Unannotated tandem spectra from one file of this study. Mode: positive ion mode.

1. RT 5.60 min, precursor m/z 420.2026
strong (>30%): 130.065 130.067 157.080 320.117 389.185 389.194 390.198
medium (5-30%): 163.060 192.066 321.122

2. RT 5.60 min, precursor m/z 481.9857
strong (>30%): 102.069 133.089 161.121 162.109 232.130 239.138 257.170 260.167 261.156 393.204

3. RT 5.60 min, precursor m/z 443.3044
strong (>30%): 103.078 131.073 133.087 147.101 166.095 191.129 191.132 226.133 280.708 395.256

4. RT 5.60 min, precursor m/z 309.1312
strong (>30%): 309.133
medium (5-30%): 107.062 153.023 154.082 167.039 188.923 190.854 250.804 268.053 309.135

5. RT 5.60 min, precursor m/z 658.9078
strong (>30%): 133.087 133.089 275.181 656.930 656.934 656.938 656.942 658.904 658.916
medium (5-30%): 458.277

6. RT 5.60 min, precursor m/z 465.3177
strong (>30%): 103.076 177.113 220.152 220.159 221.154 235.156 257.165 265.846 294.195 456.814

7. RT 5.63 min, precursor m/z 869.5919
strong (>30%): 133.087
medium (5-30%): 145.086 147.067 173.121 177.115 191.129 419.273 556.230 869.583 869.602

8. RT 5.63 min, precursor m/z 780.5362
strong (>30%): 103.076 103.078 129.094 133.087 133.089 135.067 147.103 205.111 780.527 780.540

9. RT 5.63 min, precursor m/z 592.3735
strong (>30%): 133.085 177.117 191.129 221.137 297.184 312.185 324.714 585.722 590.390 590.397

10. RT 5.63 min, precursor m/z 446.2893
strong (>30%): 103.076 133.083 133.087 173.102 180.105 195.115 197.131 210.118 224.134 297.178

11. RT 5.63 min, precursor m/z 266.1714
strong (>30%): 266.173
medium (5-30%): 106.954 165.076 169.104
weak (<5%): 184.835

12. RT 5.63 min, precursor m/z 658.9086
strong (>30%): 133.089 656.934 658.912
medium (5-30%): 102.069 133.087 405.765 656.460 656.922 658.904 658.916

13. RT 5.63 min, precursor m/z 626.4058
strong (>30%): 133.087 152.063 250.158 257.822 263.150 295.698 324.210 331.213 368.744 434.290

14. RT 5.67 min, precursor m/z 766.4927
strong (>30%): 102.066 117.091 133.089 766.485 766.498 766.502
medium (5-30%): 109.078 129.094 145.123 766.493

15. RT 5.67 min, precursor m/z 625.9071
strong (>30%): 102.066 124.082 133.089 199.129 225.013 338.884 530.334 592.696 604.698 619.405

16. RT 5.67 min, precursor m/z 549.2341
strong (>30%): 549.238 549.242
medium (5-30%): 110.062 140.043 178.054 188.037 380.051 530.105 549.231 549.234

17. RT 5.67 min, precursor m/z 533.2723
strong (>30%): 533.272 533.275 533.279
weak (<5%): 198.055 287.139 391.151

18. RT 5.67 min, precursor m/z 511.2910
strong (>30%): 120.082 265.158 346.216 511.294
medium (5-30%): 219.151 247.148 347.220
weak (<5%): 121.085 166.089 266.160

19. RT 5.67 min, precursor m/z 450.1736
strong (>30%): 418.184 419.157 419.160 419.167
medium (5-30%): 124.052 305.070 350.111 351.100 419.170 450.174

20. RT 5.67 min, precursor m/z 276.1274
strong (>30%): 103.055 104.060 120.084 167.921 172.035 181.993 201.098 210.084
medium (5-30%): 216.865 235.869

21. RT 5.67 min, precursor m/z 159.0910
strong (>30%): 115.057 116.059 131.069 140.050 143.074 159.093
medium (5-30%): 103.054 130.067 141.058 142.055

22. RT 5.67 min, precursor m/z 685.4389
strong (>30%): 102.069 146.095 266.181 677.428 683.905 685.439 685.443
medium (5-30%): 109.078 133.087 235.152

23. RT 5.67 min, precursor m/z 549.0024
strong (>30%): 133.089 134.092 192.140 217.126 237.160 334.896 338.884 346.196 361.194 530.320

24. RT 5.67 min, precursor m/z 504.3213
strong (>30%): 101.060 133.089 177.115 177.117 191.129 191.132 221.156 290.175 345.869 420.284

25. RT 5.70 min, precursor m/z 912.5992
strong (>30%): 101.063 912.606
medium (5-30%): 101.061 103.076 131.071 133.087 133.089 133.092 478.167 511.290

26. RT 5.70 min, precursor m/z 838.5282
strong (>30%): 133.089 210.125 219.123 348.183 657.408 821.505 836.396

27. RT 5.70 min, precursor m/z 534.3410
strong (>30%): 103.076 127.039 133.085 133.087 144.077 188.105 191.129 276.155 525.328 527.663

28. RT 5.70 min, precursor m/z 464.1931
strong (>30%): 108.057 364.107 433.174 433.181
medium (5-30%): 107.049 365.106 394.116 434.178 434.185 464.199

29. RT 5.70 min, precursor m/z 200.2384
strong (>30%): 200.241
medium (5-30%): 116.146
weak (<5%): 116.142 116.152 118.049

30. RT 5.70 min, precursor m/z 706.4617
strong (>30%): 706.458 706.462 706.466
medium (5-30%): 117.057 133.087 133.089 297.195 448.790 702.436 706.454

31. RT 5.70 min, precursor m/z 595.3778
strong (>30%): 102.069 133.087 133.091 177.115 200.129 252.184 426.791 514.984 574.706 588.878

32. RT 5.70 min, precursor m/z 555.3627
strong (>30%): 102.068 133.087 160.093 177.115 222.144 228.148 302.220 397.241 436.773 545.360

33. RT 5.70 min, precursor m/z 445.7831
strong (>30%): 133.094 209.132 216.137 225.165 239.135 256.934 298.184 304.863 316.871 339.778

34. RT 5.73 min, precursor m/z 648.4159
strong (>30%): 103.041 133.087 133.089 177.115 221.142 280.690 280.695 399.259 515.329 648.424

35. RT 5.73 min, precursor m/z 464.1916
strong (>30%): 108.057 364.110 433.174
medium (5-30%): 109.058 365.112 434.181 464.196
weak (<5%): 107.048 303.114 435.186

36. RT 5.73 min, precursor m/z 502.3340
strong (>30%): 133.087 133.089 175.099 221.144
medium (5-30%): 177.113 291.868 294.862 310.206 329.220 415.912

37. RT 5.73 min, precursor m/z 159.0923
strong (>30%): 115.055 115.057 130.065 143.074 157.080 159.091 159.095
medium (5-30%): 101.037 131.071 140.050

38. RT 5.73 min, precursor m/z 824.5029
strong (>30%): 103.078 117.093 128.071 133.089 177.115 221.137
medium (5-30%): 147.105 205.109 824.510

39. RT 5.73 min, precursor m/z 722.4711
strong (>30%): 133.087 133.089 295.693 722.471 722.475 722.479
medium (5-30%): 101.098 131.091 133.091 722.466

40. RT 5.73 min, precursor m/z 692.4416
strong (>30%): 102.073 133.085 133.089 287.699 302.701 323.215 340.710 468.821 581.363 686.391

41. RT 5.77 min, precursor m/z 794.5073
strong (>30%): 794.504 794.513 794.518
medium (5-30%): 99.081 117.055 131.109 133.089 134.092 191.129 192.136

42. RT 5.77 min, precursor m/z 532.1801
strong (>30%): 432.093 501.161 501.164 501.168 532.185
medium (5-30%): 501.157 501.171 501.175 502.173 532.177

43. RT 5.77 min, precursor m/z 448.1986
strong (>30%): 134.037 151.078 417.170 417.176 417.179 417.183 417.186 417.189 448.201 448.205

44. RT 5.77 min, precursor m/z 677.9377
strong (>30%): 102.069 116.084 124.084 133.087 133.089 146.097 295.706 317.203 345.226 353.737

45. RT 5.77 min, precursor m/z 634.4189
strong (>30%): 102.069 133.089 133.091 147.101 177.108 177.115 352.232 634.412 634.416 634.428

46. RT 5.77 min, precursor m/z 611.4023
strong (>30%): 102.069 103.076 177.115 191.129 205.143 221.144 280.690 367.295 398.265 603.905

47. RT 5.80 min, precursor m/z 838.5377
strong (>30%): 103.073 133.087 133.089 133.091 147.105 368.235 838.536 838.541 838.545 838.550

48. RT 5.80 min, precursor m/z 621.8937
strong (>30%): 102.069 103.078 115.077 133.085 133.087 133.092 611.404 619.916 621.889 621.897

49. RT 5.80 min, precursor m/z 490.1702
strong (>30%): 390.083 459.154 490.173
medium (5-30%): 212.114 214.130 389.072 416.137 443.131 460.160 462.179

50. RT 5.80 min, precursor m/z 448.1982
strong (>30%): 350.132 417.176 417.179 417.183 417.186 417.189 417.192 418.190
medium (5-30%): 106.043 107.051

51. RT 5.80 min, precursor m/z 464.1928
strong (>30%): 108.057 237.077 364.101 364.104 364.107 365.109 433.171 433.174 433.178 464.196

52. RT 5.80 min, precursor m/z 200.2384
strong (>30%): 200.238 200.241
medium (5-30%): 116.144
weak (<5%): 116.142 116.146 116.147 117.147

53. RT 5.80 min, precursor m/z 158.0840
strong (>30%): 104.051 114.048 115.057 116.050 116.061 117.064 130.071 131.069 142.062 158.084

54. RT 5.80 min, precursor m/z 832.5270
strong (>30%): 102.068 124.080 133.085 133.087 133.089 147.103 832.534 832.539
medium (5-30%): 122.064 331.711

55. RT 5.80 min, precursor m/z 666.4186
strong (>30%): 133.089 664.432 664.440 664.445 666.426
medium (5-30%): 177.113 231.122 655.926 660.077 666.409

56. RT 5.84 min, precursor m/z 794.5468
strong (>30%): 103.076 103.078 103.079 263.150 794.536 794.540 794.545 794.549 794.553 794.558

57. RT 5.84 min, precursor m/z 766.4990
strong (>30%): 124.077 133.087 133.089 146.097 177.115 758.486 766.489 766.498
medium (5-30%): 766.493 766.502

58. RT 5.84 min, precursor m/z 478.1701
strong (>30%): 378.082 378.092 379.091 379.094 379.097
medium (5-30%): 215.084 350.088 379.100 447.152 447.162

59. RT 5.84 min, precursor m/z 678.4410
strong (>30%): 103.076 109.078 133.087 133.089 221.140 322.715 330.224 678.436 678.440 678.449

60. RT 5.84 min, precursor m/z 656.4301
strong (>30%): 101.063 102.069 133.087 133.089 279.183 654.923 656.432 656.436
medium (5-30%): 133.085 177.115

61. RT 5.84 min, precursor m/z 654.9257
strong (>30%): 103.078 133.087 147.101 167.117 177.117 191.132 213.148 316.719 338.709 648.408

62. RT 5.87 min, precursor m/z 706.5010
strong (>30%): 102.068 117.093 129.096 323.883 361.263 706.496 706.500
medium (5-30%): 115.075 190.126 549.853

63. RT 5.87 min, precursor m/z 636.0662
strong (>30%): 102.069 124.084 133.085 133.089 134.093 346.219 634.404 634.416 636.061 636.065

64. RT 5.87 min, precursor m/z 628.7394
strong (>30%): 102.068 133.087 133.089 266.183 290.186 295.196 321.858 359.242 431.948 513.325

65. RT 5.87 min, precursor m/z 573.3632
strong (>30%): 102.068 102.069 133.087 133.089 144.081 155.102 177.115 235.156 278.175 323.687

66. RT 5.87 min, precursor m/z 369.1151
strong (>30%): 171.060 228.081 282.092 309.099 337.094 337.097 338.099 338.102 338.105 338.108

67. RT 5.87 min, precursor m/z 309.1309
strong (>30%): 309.130 309.133 309.135
medium (5-30%): 98.977 112.076 136.924 151.055 194.092 231.098 242.867

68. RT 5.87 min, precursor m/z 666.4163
strong (>30%): 133.085 133.087 177.113 324.893 659.087 659.752 664.440 664.449 666.417 666.426

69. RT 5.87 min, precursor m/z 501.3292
strong (>30%): 102.069 133.087 144.079 153.105 168.111 175.120 177.117 189.122 265.166 277.835

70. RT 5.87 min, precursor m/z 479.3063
strong (>30%): 109.076 133.085 202.119 217.126 217.128 230.155 235.159 331.725 335.970 358.233

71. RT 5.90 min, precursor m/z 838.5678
strong (>30%): 103.076 103.078 133.085 133.089 147.105 165.115 838.573 838.577
medium (5-30%): 161.121 838.568

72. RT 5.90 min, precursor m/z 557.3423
strong (>30%): 101.061 102.068 102.069 133.085 133.091 156.105 275.853 346.219 399.013 552.676

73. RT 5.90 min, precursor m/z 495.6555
strong (>30%): 103.039 121.068 133.089 146.097 147.105 208.123 216.137 242.163 243.150 305.700

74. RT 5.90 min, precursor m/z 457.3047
strong (>30%): 101.060 131.089 133.087 153.103 168.109 187.113 190.123 221.142 224.134 250.158

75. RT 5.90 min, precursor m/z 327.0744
strong (>30%): 327.079
medium (5-30%): 109.009 140.105 177.115 184.831 186.830 243.096 244.789 309.069 327.076

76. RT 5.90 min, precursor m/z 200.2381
strong (>30%): 200.238 200.241
medium (5-30%): 116.146
weak (<5%): 114.130 116.144 116.147 116.149

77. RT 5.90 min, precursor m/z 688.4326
strong (>30%): 133.089 686.453 686.457 686.466 688.425 688.430 688.434
medium (5-30%): 133.085 279.183 688.438

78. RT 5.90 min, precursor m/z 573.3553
strong (>30%): 133.087 133.089 133.091 146.097 177.115 180.171 198.115 302.704 314.213 353.235

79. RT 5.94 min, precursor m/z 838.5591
strong (>30%): 101.061 129.094 133.087 133.089 147.105 177.115 838.550 838.559 838.564 838.568

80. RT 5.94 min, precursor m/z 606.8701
strong (>30%): 102.069 118.059 133.085 133.087 280.182 282.156 339.233 495.049 519.689 606.872

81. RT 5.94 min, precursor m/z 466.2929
strong (>30%): 102.069 103.076 133.089 133.091 165.102 177.115 197.133 198.792 261.154 327.199

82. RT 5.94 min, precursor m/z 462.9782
strong (>30%): 124.084 133.089 133.091 151.086 177.115 199.129 220.152 235.156 257.140 272.177

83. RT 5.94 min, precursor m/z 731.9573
strong (>30%): 102.068 133.089 721.469 729.483 729.983 731.957
medium (5-30%): 129.092 134.090 145.086 729.996

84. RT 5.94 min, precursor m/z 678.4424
strong (>30%): 102.068 102.069 103.078 124.078 124.082 133.087 177.115 247.153 678.444 678.449

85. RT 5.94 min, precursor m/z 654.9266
strong (>30%): 101.058 102.071 133.087 148.115 177.115 250.166 288.686 331.725 347.735 648.911

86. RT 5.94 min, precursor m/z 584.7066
strong (>30%): 101.060 102.068 117.093 124.084 133.089 133.091 312.191 325.215 339.219 341.703

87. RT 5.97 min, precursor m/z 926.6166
strong (>30%): 103.078 133.087 177.117 926.623
medium (5-30%): 104.080 129.096 131.073 161.123 191.121 192.136

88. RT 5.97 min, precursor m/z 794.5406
strong (>30%): 103.076 117.089 133.091 337.216 485.340 792.546
medium (5-30%): 409.251 617.420

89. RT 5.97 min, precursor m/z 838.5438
strong (>30%): 102.069 124.086 131.087 133.091 145.088 147.100 147.107 400.299 831.536 838.532

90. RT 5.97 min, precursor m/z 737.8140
strong (>30%): 155.070 737.808 737.817
medium (5-30%): 103.042 109.078 118.097 131.089 133.091 583.006 735.428

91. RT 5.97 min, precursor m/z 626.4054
strong (>30%): 102.066 264.179 280.192 392.249 624.370 624.880 626.402 626.406 626.409 626.413

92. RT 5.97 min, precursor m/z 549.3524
strong (>30%): 131.073 133.087 146.093 175.120 195.097 221.142 251.816 270.839 350.883 397.490

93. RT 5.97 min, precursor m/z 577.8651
strong (>30%): 101.061 124.084 133.089 177.113 191.132 443.776 575.881 577.859 577.863 577.866

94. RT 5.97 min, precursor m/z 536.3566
strong (>30%): 133.087 133.089 160.113 177.115 221.140 285.193 318.705 384.265 451.298 521.340

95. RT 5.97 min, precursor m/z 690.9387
strong (>30%): 129.092 133.087 177.115 250.166 684.947 688.944
medium (5-30%): 102.073 103.076 448.797 470.801

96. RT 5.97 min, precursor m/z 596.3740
strong (>30%): 102.069 102.071 133.087 133.089 213.144
medium (5-30%): 131.071 177.113 272.177 295.693 458.281

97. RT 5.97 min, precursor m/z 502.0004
strong (>30%): 102.069 124.089 133.087 133.089 147.103 210.121 239.138 276.152 294.688 323.192

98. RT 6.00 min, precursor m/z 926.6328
strong (>30%): 101.061 103.076 103.078 115.079 133.085 133.089 161.119 177.113 926.623 926.628

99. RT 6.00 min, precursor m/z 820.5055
strong (>30%): 102.068 103.079 129.092 133.085 133.087 133.091 158.092 177.113 818.541 820.518

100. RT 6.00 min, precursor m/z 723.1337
strong (>30%): 102.068 102.069 102.071 133.083 133.087 133.089 295.690 300.870 349.231 717.797

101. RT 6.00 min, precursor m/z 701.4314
strong (>30%): 124.084 133.087 133.089 250.161 252.152 323.727 325.215 338.721 466.275 699.453

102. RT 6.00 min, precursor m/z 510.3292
strong (>30%): 102.069 133.087 133.089 147.103 177.115 188.107 195.113 245.140 326.693 383.748

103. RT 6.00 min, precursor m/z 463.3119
strong (>30%): 133.087 133.091 175.116 221.137 241.811 246.146 270.176 285.839 339.944 429.276

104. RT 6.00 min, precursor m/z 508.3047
strong (>30%): 189.105 189.107 195.097 209.112 251.169 252.810 252.812 320.154 335.208 386.210

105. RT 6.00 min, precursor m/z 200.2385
strong (>30%): 200.238 200.241
medium (5-30%): 116.142 116.147 200.236

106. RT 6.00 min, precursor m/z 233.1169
strong (>30%): 121.029 121.031 149.061 149.063 205.125 205.127
medium (5-30%): 121.028 121.033 121.041 177.094

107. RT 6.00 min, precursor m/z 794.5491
strong (>30%): 102.068 102.069 133.085 133.087 133.089 139.115 146.099 791.843 794.545
medium (5-30%): 794.558

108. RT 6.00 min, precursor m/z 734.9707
strong (>30%): 102.068 115.075 133.089 133.091 252.164 584.381 732.957 732.962 733.462 733.467

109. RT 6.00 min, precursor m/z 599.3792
strong (>30%): 102.066 124.082 133.085 133.087 133.089
medium (5-30%): 102.068 129.094 290.170 384.250 418.012

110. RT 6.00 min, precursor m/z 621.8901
strong (>30%): 114.040 133.089 237.080 289.164 344.883 384.253 417.273 502.516 602.322 604.880

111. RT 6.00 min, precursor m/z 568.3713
strong (>30%): 133.087 133.089 177.115
medium (5-30%): 102.068 102.069 131.089 133.091 294.170 341.218 357.722

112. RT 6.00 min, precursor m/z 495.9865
strong (>30%): 102.069 124.082 133.089 168.107 177.113 224.137 250.161 253.838 286.176 293.198

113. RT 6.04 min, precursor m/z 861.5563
strong (>30%): 102.068 102.069 109.078 131.073 133.087 133.089 133.091 861.559 861.563 861.568

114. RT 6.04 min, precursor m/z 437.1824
strong (>30%): 125.036 337.094 337.100 338.099 338.102 338.105 338.108 339.105 369.127
medium (5-30%): 405.160

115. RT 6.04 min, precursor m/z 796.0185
strong (>30%): 124.082 131.104 133.085 133.087 133.089 133.091 787.513 796.020 796.024 796.029

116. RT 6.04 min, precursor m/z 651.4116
strong (>30%): 102.066 102.069 103.076 109.078 133.087 133.089 177.115 649.422 649.756 651.417

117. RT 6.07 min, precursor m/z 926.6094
strong (>30%): 101.061 131.069 133.087 133.089 926.614
medium (5-30%): 101.085 129.092 177.113 491.164 794.259

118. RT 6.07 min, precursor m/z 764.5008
strong (>30%): 102.068 109.076 117.053 131.091 133.091 369.251 613.394 764.500 764.504 764.508

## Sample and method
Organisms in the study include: Penicillium atramentosum, Vibrio cholerae O1 biovar El Tor
MS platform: timsTOF fleX
Preparation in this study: LC-TIMS-MS/MS and MALDI-TIMS-qTOF imaging on a timsTOF fleX; samples at 1 mg/mL in methanol.
Method: timsTOF fleX
Project: TIMSCONVERT Raw Data LC-TIMS-MS/MS MALDI-TIMS-qTOF-DD MAALDI-TIMS-qTOF-IMS
Accession: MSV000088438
